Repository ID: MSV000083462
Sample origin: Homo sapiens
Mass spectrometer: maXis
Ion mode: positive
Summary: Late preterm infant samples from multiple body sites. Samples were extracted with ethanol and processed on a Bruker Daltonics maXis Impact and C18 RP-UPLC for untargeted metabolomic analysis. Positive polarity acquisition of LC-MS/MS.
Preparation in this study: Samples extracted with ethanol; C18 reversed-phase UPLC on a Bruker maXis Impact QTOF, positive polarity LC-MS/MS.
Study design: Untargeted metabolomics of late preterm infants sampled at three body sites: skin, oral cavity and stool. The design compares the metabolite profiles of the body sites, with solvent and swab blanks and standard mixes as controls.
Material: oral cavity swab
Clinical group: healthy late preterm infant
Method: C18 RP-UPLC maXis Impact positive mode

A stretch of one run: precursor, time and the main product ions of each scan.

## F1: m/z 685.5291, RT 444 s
71.088 : 84
85.104 : 127
87.047 : 63
89.063 : 684
99.121 : 68
113.136 : 64
117.095 : 109
127.152 : 88
131.074 : 48
133.090 : 999
134.093 : 74
141.170 : 51
175.101 : 43
177.117 : 457
183.216 : 155
221.145 : 88
227.245 : 49
271.270 : 49
315.300 : 52
362.244 : 48
384.257 : 44
503.320 : 46

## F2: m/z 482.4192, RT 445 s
85.104 : 60
89.062 : 224
109.008 : 28
133.090 : 311
137.004 : 482
138.007 : 43
147.025 : 59
155.015 : 36
177.118 : 162
191.016 : 195
193.069 : 42
195.128 : 31
201.000 : 89
219.012 : 999
220.016 : 155
237.023 : 88
239.156 : 35
275.076 : 64
283.183 : 138
293.089 : 65
349.152 : 61
465.389 : 48

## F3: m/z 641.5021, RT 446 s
71.088 : 55
85.104 : 110
87.047 : 45
89.062 : 690
99.120 : 52
113.136 : 88
117.094 : 77
127.152 : 85
133.090 : 999
134.094 : 68
141.168 : 54
175.103 : 45
177.118 : 499
178.121 : 45
183.216 : 145
221.146 : 72
271.272 : 42
315.300 : 44
325.208 : 152
337.115 : 118
340.230 : 55
459.294 : 48

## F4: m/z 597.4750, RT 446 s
71.088 : 79
85.104 : 117
87.046 : 35
89.062 : 609
99.119 : 40
113.137 : 56
117.095 : 64
127.152 : 64
133.090 : 999
134.094 : 60
177.118 : 409
178.122 : 40
183.217 : 108
221.146 : 62
271.271 : 34
315.297 : 32
318.217 : 40
340.232 : 35
362.242 : 42
384.257 : 91
384.760 : 42
415.267 : 70

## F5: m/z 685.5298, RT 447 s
71.088 : 60
85.104 : 135
87.046 : 73
89.063 : 577
99.120 : 44
113.136 : 55
117.094 : 90
127.153 : 63
131.074 : 43
133.090 : 999
134.095 : 59
177.118 : 440
178.121 : 36
183.217 : 161
221.144 : 84
227.244 : 58
271.272 : 43
315.301 : 62
362.245 : 36
384.257 : 39
472.314 : 66
651.399 : 47

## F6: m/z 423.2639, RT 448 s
134.989 : 103
153.000 : 422
162.985 : 335
180.996 : 999
181.999 : 41
199.007 : 158
237.060 : 46

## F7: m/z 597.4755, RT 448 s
71.089 : 68
85.104 : 156
87.047 : 49
89.063 : 687
97.104 : 41
99.120 : 53
111.121 : 50
113.136 : 65
117.095 : 52
127.152 : 72
131.074 : 37
133.090 : 999
134.094 : 77
177.118 : 417
178.121 : 42
183.217 : 141
221.146 : 52
271.272 : 36
315.301 : 33
384.257 : 197
384.760 : 73
415.267 : 51

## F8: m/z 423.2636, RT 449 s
134.989 : 111
153.000 : 448
162.985 : 350
180.996 : 999
181.999 : 42
199.007 : 156
237.060 : 45

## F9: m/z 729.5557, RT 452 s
71.088 : 46
85.104 : 109
87.047 : 49
89.062 : 668
117.094 : 88
127.152 : 79
133.090 : 999
134.093 : 56
161.122 : 60
175.103 : 46
177.118 : 530
178.120 : 45
183.217 : 206
221.144 : 116
227.244 : 53
271.272 : 83
315.299 : 53
384.257 : 44
406.277 : 40
445.246 : 64
547.355 : 44
695.421 : 92

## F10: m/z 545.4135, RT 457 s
487.376 : 12
503.337 : 11
543.400 : 33
545.415 : 999

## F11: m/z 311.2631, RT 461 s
97.068 : 51
105.036 : 442
121.104 : 45
135.121 : 38
149.064 : 999
311.263 : 519

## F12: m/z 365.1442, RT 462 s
105.050 : 35
219.097 : 38
237.103 : 36
243.107 : 42
365.144 : 999

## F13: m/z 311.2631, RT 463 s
105.036 : 304
119.088 : 41
135.121 : 45
149.063 : 999
149.139 : 72
303.185 : 36
311.265 : 287

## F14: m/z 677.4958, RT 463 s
133.089 : 9
337.113 : 139
338.115 : 27
355.293 : 6
361.282 : 5
365.145 : 238
366.148 : 51
367.149 : 6
675.465 : 12
677.496 : 999

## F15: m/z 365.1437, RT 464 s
105.039 : 33
157.106 : 36
237.107 : 33
243.110 : 51
365.145 : 999

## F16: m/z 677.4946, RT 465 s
133.090 : 6
337.113 : 110
338.116 : 16
365.144 : 234
366.148 : 36
367.144 : 6
674.467 : 5
675.407 : 6
675.471 : 8
677.496 : 999

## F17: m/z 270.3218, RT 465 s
71.088 : 108
85.103 : 59
147.084 : 123
155.089 : 54
270.322 : 999

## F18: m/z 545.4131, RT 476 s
109.105 : 7
117.092 : 13
121.105 : 7
133.088 : 7
175.138 : 12
313.206 : 8
331.214 : 14
337.111 : 26
389.261 : 11
390.254 : 6
429.291 : 6
447.303 : 14
503.324 : 5
505.340 : 16
542.368 : 7
543.287 : 5
543.341 : 7
543.400 : 21
545.413 : 999

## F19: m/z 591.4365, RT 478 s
411.370 : 999
412.374 : 287
413.379 : 45
429.380 : 37
589.440 : 350
591.444 : 30

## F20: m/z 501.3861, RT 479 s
133.086 : 6
337.169 : 7
411.364 : 6
499.371 : 17
501.385 : 999

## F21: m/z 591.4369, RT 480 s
411.370 : 999
412.374 : 295
413.378 : 54
429.379 : 37
589.439 : 191

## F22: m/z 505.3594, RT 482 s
95.087 : 6
127.038 : 6
156.080 : 20
186.086 : 9
225.113 : 6
337.173 : 11
377.204 : 9
501.392 : 6
502.275 : 6
502.389 : 180
503.348 : 21
503.389 : 46
505.360 : 999

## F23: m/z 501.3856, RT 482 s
89.061 : 8
109.103 : 8
121.068 : 21
133.091 : 14
135.088 : 8
147.118 : 9
156.079 : 7
165.094 : 12
186.091 : 7
209.122 : 8
289.261 : 17
311.201 : 7
315.187 : 10
337.165 : 7
377.196 : 15
498.378 : 7
499.372 : 23
501.386 : 999

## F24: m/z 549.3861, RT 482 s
95.086 : 7
142.063 : 6
337.112 : 20
381.193 : 8
421.225 : 8
545.411 : 8
546.416 : 183
546.503 : 7
547.266 : 6
547.370 : 41
547.417 : 59
549.386 : 999

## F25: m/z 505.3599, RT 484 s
101.062 : 6
142.064 : 6
149.062 : 5
156.078 : 7
186.088 : 9
215.096 : 7
337.171 : 16
377.203 : 7
501.384 : 8
502.283 : 6
502.388 : 228
503.344 : 23
503.391 : 68
505.360 : 999

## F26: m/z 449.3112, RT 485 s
89.062 : 46
95.087 : 19
107.087 : 14
133.090 : 32
161.135 : 20
173.135 : 20
239.151 : 19
287.280 : 19
296.309 : 15
362.264 : 18
405.323 : 16
417.351 : 13
447.304 : 40
447.347 : 18
449.312 : 999

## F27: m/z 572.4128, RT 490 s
109.106 : 96
115.078 : 98
117.094 : 348
133.088 : 90
157.130 : 97
175.134 : 248
233.179 : 81
255.158 : 90
261.118 : 214
309.063 : 107
313.205 : 119
331.214 : 151
337.113 : 473
365.143 : 283
389.257 : 350
447.304 : 274
505.338 : 150
506.344 : 103
563.388 : 147
569.339 : 96
569.409 : 999
570.413 : 556

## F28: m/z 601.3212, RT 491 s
177.031 : 19
179.071 : 92
197.082 : 17
259.040 : 123
315.102 : 340
316.107 : 39
365.141 : 21
427.190 : 17
443.188 : 25
445.204 : 11
471.186 : 88
472.187 : 22
489.196 : 11
499.253 : 90
500.251 : 19
501.264 : 30
527.249 : 136
528.250 : 43
545.257 : 134
546.264 : 41
599.426 : 69
601.322 : 999

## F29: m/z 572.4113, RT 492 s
93.074 : 49
117.094 : 135
133.089 : 81
175.137 : 93
255.163 : 78
261.115 : 150
309.069 : 55
313.201 : 69
331.215 : 106
337.110 : 319
365.145 : 97
387.120 : 49
389.258 : 110
447.299 : 138
448.309 : 64
503.327 : 51
505.347 : 84
506.350 : 110
563.385 : 158
569.412 : 999
570.415 : 504
572.417 : 91

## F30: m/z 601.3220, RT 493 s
177.032 : 28
179.072 : 134
197.081 : 13
259.039 : 147
260.044 : 14
315.103 : 374
316.106 : 52
427.194 : 16
443.189 : 38
445.205 : 20
471.184 : 96
472.187 : 20
489.193 : 12
499.252 : 105
500.255 : 27
501.268 : 39
502.267 : 12
527.247 : 158
528.250 : 39
545.258 : 155
546.261 : 41
601.322 : 999

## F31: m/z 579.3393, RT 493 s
152.998 : 67
162.982 : 76
180.993 : 473
181.996 : 27
191.014 : 31
199.004 : 98
216.994 : 73
219.009 : 83
235.005 : 354
237.057 : 90
244.989 : 197
263.000 : 999
264.003 : 88
275.073 : 29
281.012 : 40
291.068 : 38
293.119 : 32
319.064 : 136
337.074 : 29
375.128 : 52
393.139 : 59
449.202 : 76

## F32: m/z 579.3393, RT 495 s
145.008 : 26
152.998 : 71
162.982 : 88
180.993 : 485
191.014 : 28
199.004 : 99
216.994 : 82
219.009 : 89
235.005 : 365
236.007 : 29
237.057 : 84
244.989 : 202
263.000 : 999
264.004 : 98
281.011 : 40
291.068 : 40
293.120 : 31
319.064 : 132
337.075 : 29
375.128 : 49
393.137 : 55
449.202 : 70

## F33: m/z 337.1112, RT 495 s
210.932 : 62
226.934 : 72
228.944 : 177
285.006 : 101
303.013 : 54
335.187 : 84
337.111 : 999

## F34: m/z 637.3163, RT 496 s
147.120 : 60
239.052 : 35
295.115 : 22
337.029 : 208
338.035 : 24
393.093 : 314
394.097 : 49
469.127 : 45
525.188 : 268
526.193 : 79
581.252 : 999
582.255 : 306
583.259 : 61
637.316 : 404

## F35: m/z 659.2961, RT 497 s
133.088 : 9
149.063 : 7
241.838 : 6
337.107 : 6
391.176 : 8
394.101 : 7
582.256 : 10
583.262 : 21
601.334 : 8
602.324 : 6
637.322 : 5
638.308 : 6
639.322 : 19
656.450 : 9
657.381 : 8
657.468 : 131
659.298 : 999

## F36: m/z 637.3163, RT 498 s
147.120 : 82
239.051 : 40
295.115 : 27
337.029 : 278
338.032 : 27
393.093 : 376
394.097 : 65
469.126 : 56
525.189 : 311
526.192 : 82
581.253 : 999
582.255 : 326
583.258 : 60
637.316 : 406

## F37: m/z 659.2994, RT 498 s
133.088 : 6
337.117 : 10
391.171 : 9
582.256 : 12
583.258 : 20
639.320 : 22
656.448 : 14
657.464 : 133
659.298 : 999

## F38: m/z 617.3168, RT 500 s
179.071 : 77
259.038 : 118
269.139 : 167
275.035 : 80
315.101 : 261
331.096 : 59
333.114 : 57
351.150 : 40
389.176 : 84
393.974 : 69
413.985 : 53
415.977 : 49
476.001 : 67
477.997 : 148
487.176 : 60
540.014 : 350
543.242 : 54
558.023 : 119
561.253 : 106
614.437 : 113
615.445 : 78
617.316 : 999

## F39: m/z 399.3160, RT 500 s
83.088 : 53
140.070 : 85
154.091 : 37
231.178 : 41
264.270 : 43
380.320 : 161
381.325 : 85
397.295 : 122
399.316 : 999

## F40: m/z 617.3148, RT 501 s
167.071 : 50
179.071 : 103
259.039 : 126
269.141 : 193
275.035 : 57
315.102 : 300
316.105 : 46
331.096 : 79
333.113 : 49
389.176 : 94
393.977 : 57
455.993 : 52
475.996 : 50
477.993 : 91
487.177 : 50
540.014 : 250
543.239 : 60
558.026 : 98
561.254 : 106
614.441 : 68
615.450 : 54
617.316 : 999

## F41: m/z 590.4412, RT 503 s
87.046 : 61
99.082 : 29
115.077 : 25
117.093 : 84
157.125 : 31
175.136 : 56
180.992 : 66
209.057 : 21
215.129 : 35
265.122 : 26
379.218 : 61
397.221 : 25
411.368 : 51
587.422 : 999
588.425 : 427
590.435 : 64

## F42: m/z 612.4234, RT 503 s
117.092 : 26
179.071 : 39
180.993 : 60
186.126 : 22
209.060 : 26
259.037 : 60
269.139 : 88
283.270 : 80
315.102 : 81
331.098 : 21
333.112 : 23
351.147 : 20
389.173 : 40
447.300 : 23
505.346 : 21
543.248 : 23
561.254 : 30
609.338 : 55
609.434 : 56
610.348 : 22
610.424 : 30
612.424 : 999

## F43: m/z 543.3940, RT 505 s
147.118 : 10
177.057 : 31
179.075 : 26
195.068 : 18
207.066 : 36
223.063 : 109
241.073 : 29
251.060 : 135
252.066 : 11
269.070 : 53
279.125 : 18
307.122 : 16
325.133 : 34
337.111 : 25
541.414 : 72
543.395 : 999

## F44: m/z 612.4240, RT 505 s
107.089 : 18
117.090 : 18
127.112 : 20
129.017 : 30
133.089 : 23
175.137 : 24
177.116 : 22
179.072 : 20
180.993 : 46
259.042 : 26
269.140 : 26
315.102 : 42
317.179 : 19
331.215 : 20
389.253 : 21
447.294 : 22
561.260 : 33
609.344 : 56
609.427 : 78
610.344 : 18
610.443 : 27
612.422 : 999

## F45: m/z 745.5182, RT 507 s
133.088 : 8
177.121 : 6
184.073 : 7
217.105 : 6
309.284 : 21
310.288 : 16
311.289 : 8
337.110 : 9
433.335 : 6
445.248 : 5
742.495 : 10
743.432 : 12
743.510 : 15
745.518 : 999

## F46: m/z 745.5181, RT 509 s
133.090 : 18
184.077 : 17
309.285 : 19
310.290 : 13
337.109 : 18
338.115 : 14
365.136 : 25
741.568 : 15
742.516 : 31
743.500 : 42
745.517 : 999

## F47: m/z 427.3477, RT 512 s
81.070 : 33
95.084 : 32
107.087 : 85
109.103 : 38
121.103 : 43
133.102 : 56
147.119 : 111
173.099 : 45
173.138 : 36
199.154 : 38
213.165 : 39
287.200 : 33
383.337 : 44
407.332 : 49
425.351 : 108
427.346 : 999

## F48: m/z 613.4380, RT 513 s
133.086 : 9
135.114 : 14
177.116 : 16
249.225 : 9
277.225 : 9
293.206 : 9
311.292 : 15
317.177 : 34
318.180 : 11
427.364 : 20
430.376 : 11
610.347 : 10
610.410 : 13
611.416 : 180
611.916 : 95
613.437 : 999

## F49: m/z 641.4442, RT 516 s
115.080 : 7
117.093 : 24
133.088 : 18
175.134 : 17
186.128 : 10
217.112 : 6
227.130 : 7
233.180 : 9
303.147 : 7
305.160 : 24
325.202 : 34
331.215 : 8
337.111 : 28
389.255 : 15
429.290 : 6
447.293 : 22
505.341 : 15
563.385 : 19
621.426 : 11
638.427 : 12
639.463 : 27
641.446 : 999

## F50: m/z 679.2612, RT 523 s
337.109 : 469
338.115 : 82
339.117 : 23
365.141 : 999
366.144 : 197
367.149 : 29
676.470 : 22
677.460 : 88

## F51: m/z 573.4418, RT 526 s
149.137 : 9
177.110 : 10
209.009 : 15
257.035 : 9
261.115 : 33
337.108 : 39
365.145 : 17
570.450 : 15
571.422 : 28
573.442 : 999

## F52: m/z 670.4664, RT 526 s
115.076 : 9
117.092 : 32
157.107 : 14
175.137 : 17
186.123 : 12
233.179 : 12
313.203 : 6
325.206 : 7
365.147 : 12
371.247 : 10
389.248 : 9
429.284 : 7
447.297 : 19
505.344 : 19
563.385 : 8
667.400 : 15
667.520 : 66
668.465 : 14
668.528 : 28
670.466 : 999

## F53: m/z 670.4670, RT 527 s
99.082 : 7
117.092 : 25
157.105 : 11
157.125 : 6
175.139 : 16
186.126 : 21
233.180 : 8
325.204 : 10
365.136 : 15
389.256 : 20
447.294 : 11
447.321 : 10
505.346 : 15
563.383 : 12
621.424 : 19
622.437 : 7
667.381 : 9
667.439 : 17
667.521 : 67
668.457 : 14
668.532 : 20
670.466 : 999

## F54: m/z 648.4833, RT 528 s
87.045 : 36
99.083 : 35
108.087 : 41
115.077 : 24
117.093 : 110
157.126 : 35
175.137 : 54
233.178 : 20
337.110 : 999
338.113 : 136
645.488 : 46

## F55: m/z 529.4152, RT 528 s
199.135 : 25
223.065 : 11
251.057 : 10
399.314 : 11
485.372 : 14
508.423 : 11
527.400 : 34
529.414 : 999

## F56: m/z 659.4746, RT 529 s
99.082 : 234
108.087 : 177
115.077 : 232
117.093 : 999
136.063 : 186
157.108 : 190
157.123 : 235
175.135 : 661
186.127 : 162
233.178 : 375
313.202 : 339
331.216 : 273
371.249 : 188
389.256 : 532
390.259 : 148
447.300 : 634
505.343 : 529
506.342 : 182
563.386 : 437
564.388 : 167
621.427 : 310
657.499 : 559

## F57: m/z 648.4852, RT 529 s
87.046 : 48
99.082 : 34
108.088 : 61
115.078 : 43
117.093 : 103
137.111 : 22
157.125 : 55
175.136 : 53
233.178 : 31
278.996 : 59
337.110 : 999
338.113 : 108
645.484 : 37

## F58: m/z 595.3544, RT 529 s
151.111 : 8
199.136 : 27
261.132 : 27
279.164 : 9
279.234 : 10
391.213 : 9
463.200 : 16
465.221 : 29
466.220 : 11
481.214 : 20
483.229 : 13
493.285 : 14
519.259 : 11
537.278 : 57
538.277 : 24
539.291 : 108
540.295 : 34
592.438 : 14
593.226 : 10
593.340 : 224
593.411 : 27
595.354 : 999

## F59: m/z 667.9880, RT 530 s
99.081 : 154
117.092 : 538
157.106 : 265
157.126 : 191
175.136 : 599
186.127 : 504
233.180 : 283
255.164 : 197
278.996 : 330
325.205 : 177
365.137 : 169
371.248 : 189
389.256 : 461
407.211 : 250
447.302 : 453
448.306 : 156
505.342 : 571
563.385 : 582
621.422 : 378
622.430 : 209
664.471 : 173
665.507 : 999

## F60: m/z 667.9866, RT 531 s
115.077 : 267
117.093 : 678
157.108 : 207
157.125 : 229
233.175 : 196
278.992 : 268
313.204 : 181
325.201 : 174
331.213 : 240
335.054 : 165
365.142 : 309
389.256 : 403
407.215 : 363
445.288 : 174
447.304 : 454
505.339 : 357
563.383 : 338
621.432 : 301
664.479 : 318
665.393 : 222
665.504 : 999
666.455 : 253

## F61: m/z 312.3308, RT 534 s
88.077 : 173
105.035 : 245
116.973 : 106
117.963 : 27
118.969 : 74
135.081 : 147
139.989 : 59
141.984 : 28
149.062 : 650
150.065 : 33
310.313 : 41
312.331 : 999

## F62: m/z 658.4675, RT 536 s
97.067 : 105
115.077 : 999
117.093 : 194
157.123 : 107
173.119 : 255
277.077 : 143
305.068 : 139
305.160 : 297
311.187 : 141
323.083 : 157
329.203 : 194
387.241 : 274
389.251 : 112
445.284 : 148
446.276 : 133
503.331 : 202
543.359 : 126
561.364 : 136
620.408 : 106
655.445 : 903
655.937 : 584
656.450 : 407

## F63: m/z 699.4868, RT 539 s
81.032 : 8
115.076 : 9
117.092 : 30
157.106 : 17
175.134 : 25
186.127 : 19
233.176 : 9
313.201 : 8
331.212 : 12
389.256 : 13
447.298 : 23
448.305 : 10
505.341 : 21
563.382 : 24
564.383 : 8
621.428 : 22
622.429 : 8
679.474 : 14
696.476 : 9
697.479 : 14
697.972 : 12
699.484 : 999
